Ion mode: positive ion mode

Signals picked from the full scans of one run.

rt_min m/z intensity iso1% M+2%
7.18 557.126 5.2e1 - -
7.18 367.170 4.7e1 - -
7.18 498.122 1.7e1 - -
7.20 497.111 6.2e1 - -
7.21 297.208 3.7e1 - -
7.23 128.952 4.9e1 - -
7.23 661.236 3.5e1 44 -
7.23 598.281 2.3e1 - -
7.24 130.971 6.9e1 - -
7.25 139.988 1.6e1 - -
7.26 171.991 1.6e1 - -
7.28 154.981 1.9e1 - -
7.28 549.091 1.4e1 - -
7.29 659.089 2.4e1 - -
7.29 182.975 1.8e1 - -
7.30 130.967 5.3e1 - -
7.30 186.956 4.2e1 - -
7.31 112.018 3.2e1 - -
7.31 145.938 1.6e1 - -
7.37 186.952 4.1e1 - -
7.37 159.960 1.5e1 - -
7.37 100.510 1.4e1 - -
7.38 130.011 2.4e1 - -
7.39 401.151 2.4e1 - -
7.39 100.514 1.3e1 - -
7.40 171.990 1.7e1 - -
7.41 112.021 2.4e1 - -
7.42 401.160 3.0e1 - -
7.42 110.022 2.2e1 - -
7.44 113.967 6.1e1 - -
7.46 110.020 2.2e1 - -
7.47 186.955 4.2e1 - -
7.47 599.144 2.2e1 - -
7.47 102.023 1.7e1 - -
7.48 128.953 5.4e1 - -
7.48 115.971 1.9e1 - -
7.49 169.975 1.7e1 - -
7.49 159.966 1.4e1 - -
7.50 238.058 4.6e1 - -
7.51 323.066 6.4e1 - -
7.52 510.155 4.1e1 - -
7.53 183.144 1.4e1 - -
7.55 612.239 6.6e1 - -
7.57 362.268 4.5e1 - -
7.57 1047.575 1.6e1 - -
7.58 135.118 5.8e1 - -
7.58 151.112 4.1e1 - -
7.58 596.253 3.7e1 - -
7.58 885.168 2.1e1 - -
7.58 1068.511 1.7e1 - -
7.58 883.393 1.4e1 - -
7.59 376.286 6.0e1 - -
7.59 1097.453 4.9e1 100 65
7.59 133.103 4.7e1 - -
7.59 710.347 4.2e1 - -
7.59 1100.468 3.8e1 66 -
7.59 313.221 3.5e1 - -
7.59 589.405 2.7e1 - -
7.59 608.414 2.5e1 - -
7.59 661.440 2.1e1 - -
7.59 131.086 2.0e1 - -
7.59 1069.504 1.9e1 - -
7.59 425.165 1.5e1 - -
7.59 489.324 7.8e1 - -
7.59 712.349 7.4e1 - -
7.59 348.255 6.8e1 - -
7.59 713.352 6.1e1 - -
7.59 167.143 4.8e1 - -
7.59 696.333 2.9e1 - -
7.59 125.098 2.8e1 - -
7.59 599.121 2.0e1 - -
7.59 725.355 1.8e1 - -
7.60 625.418 6.6e1 - -
7.60 1045.536 3.0e1 - -
7.60 107.089 2.4e1 - -
7.60 727.348 2.3e1 - -
7.60 214.145 1.6e1 - -
7.61 481.281 3.3e1 - -
7.61 615.252 1.6e1 - -
7.61 117.072 1.3e1 - -
7.62 612.246 5.5e1 - -
7.64 165.123 4.7e1 - -
7.65 598.277 6.0e1 - -
7.65 599.279 4.1e1 - -
7.65 111.989 1.5e1 - -
7.66 496.175 2.9e1 - -
7.68 481.221 1.7e1 - -
7.68 110.023 1.4e1 - -
7.69 237.141 6.6e1 - -
7.69 452.200 3.8e1 - -
7.69 480.202 3.5e1 - -
7.70 237.136 5.3e1 - -
7.70 749.245 5.0e1 72 40
7.70 105.073 2.5e1 - -
7.70 109.105 1.9e1 - -
7.70 137.133 6.0e1 - -
7.70 119.089 5.8e1 - -
7.70 121.102 3.5e1 - -
7.70 123.086 1.8e1 - -
7.73 128.950 2.7e1 - -
